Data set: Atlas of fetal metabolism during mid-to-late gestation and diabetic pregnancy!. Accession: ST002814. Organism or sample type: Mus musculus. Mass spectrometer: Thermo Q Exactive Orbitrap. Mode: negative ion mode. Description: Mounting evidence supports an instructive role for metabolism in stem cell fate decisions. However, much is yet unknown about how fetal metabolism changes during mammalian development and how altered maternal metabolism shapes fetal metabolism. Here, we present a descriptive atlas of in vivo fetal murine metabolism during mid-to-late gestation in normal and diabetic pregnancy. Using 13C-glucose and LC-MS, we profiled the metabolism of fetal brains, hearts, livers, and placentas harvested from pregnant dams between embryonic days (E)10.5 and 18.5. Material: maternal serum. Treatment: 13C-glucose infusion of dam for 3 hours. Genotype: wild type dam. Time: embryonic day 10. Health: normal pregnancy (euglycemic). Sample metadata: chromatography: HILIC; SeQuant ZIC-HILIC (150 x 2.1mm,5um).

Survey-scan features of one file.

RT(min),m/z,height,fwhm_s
3.65,143.0107,1.4e4,17
3.70,182.9369,1.2e5,20
3.70,182.8970,1.1e5,36
3.70,407.0131,6.0e4,23
3.70,184.9669,5.8e4,29
3.70,402.0114,5.1e4,20
3.70,221.0286,4.3e4,38
3.70,248.1126,4.2e4,38
3.70,119.0485,4.1e4,38
3.70,184.8927,3.8e4,242
3.70,269.0781,2.9e4,89
3.70,184.9527,2.4e4,20
3.70,240.0975,2.0e4,51
3.70,479.1215,2.0e4,73
3.70,86.9985,1.9e4,23
3.70,358.8785,1.9e4,55
3.70,341.0861,1.8e4,48
3.70,160.9477,1.7e4,67
3.70,254.1327,1.7e4,26
3.70,277.9299,1.6e4,45
3.70,409.0093,1.6e4,17
3.76,182.9871,1.0e5,29
3.76,258.9197,9.5e4,140
3.76,210.9845,5.7e4,29
3.76,197.9562,2.8e4,92
3.76,208.0058,2.6e4,17
3.76,186.0097,2.0e4,38
3.76,675.2909,1.5e4,16
3.81,117.0176,4.7e5,35
3.81,185.0118,4.3e5,45
3.81,130.0492,3.9e5,48
3.81,371.0322,3.5e5,48
3.81,145.0488,2.2e5,38
3.81,356.0275,1.9e5,19
3.81,174.0543,1.9e5,29
3.81,379.0135,1.8e5,19
3.81,161.0074,1.8e5,29
3.81,164.0006,1.6e5,29
3.81,110.9740,9.2e4,23
3.81,276.9302,7.6e4,96
3.81,215.1273,4.5e4,67
3.81,400.0896,3.6e4,26
3.81,329.1327,3.1e4,38
3.81,561.0422,2.9e4,13
3.81,256.1541,2.7e4,16
3.81,197.0570,2.5e4,45
3.81,192.0125,2.5e4,26
3.81,410.0399,2.2e4,64
3.81,246.9601,2.0e4,85
3.81,135.0282,1.5e4,23
3.81,120.9948,1.4e4,19
3.81,417.9584,1.4e4,13
3.87,181.0255,2.7e5,51
3.87,147.0645,9.6e4,48
3.87,79.9553,6.2e4,167
3.87,187.9982,4.1e4,29
3.87,202.0706,4.0e4,55
3.87,164.0563,3.3e4,32
3.87,166.0392,3.2e4,42
3.87,257.9233,3.2e4,121
3.87,385.1266,2.8e4,29
3.87,130.0646,2.2e4,16
3.87,320.0864,1.9e4,26
3.87,166.0093,1.8e4,13
3.87,129.9985,1.7e4,55
3.92,112.0499,5.7e5,32
3.92,298.1045,3.7e5,48
3.92,100.0023,3.4e5,25
3.92,103.0495,3.0e5,16
3.92,72.9915,2.5e5,25
3.92,103.0667,2.1e5,19
3.92,326.1228,2.1e5,45
3.92,103.0114,1.9e5,10
3.92,332.1429,9.7e4,45
3.92,175.0598,7.2e4,19
3.92,190.0163,6.9e4,35
3.92,373.0521,5.0e4,25
3.92,215.0717,2.6e4,26
3.92,470.0062,2.5e4,64
3.92,377.1037,2.4e4,25
3.92,215.0457,2.2e4,118
3.92,299.9639,2.1e4,16
3.92,114.9563,1.9e4,98
3.92,480.1379,1.4e4,19
3.97,339.9812,8.9e4,32
3.97,353.0319,6.9e4,22
3.97,235.0711,5.8e4,22
3.97,179.0098,5.4e4,38
3.97,133.0486,5.0e4,61
3.97,120.0107,4.6e4,28
3.97,163.0383,3.7e4,61
3.97,354.9905,2.7e4,45
3.97,165.9920,2.6e4,29
3.97,169.0602,1.9e4,29
4.02,183.0410,4.9e5,45
4.02,196.0269,3.3e5,35
4.02,103.0501,2.7e5,15
4.02,103.0103,2.7e5,25
4.02,103.0347,1.4e5,45
4.02,294.1453,8.6e4,42
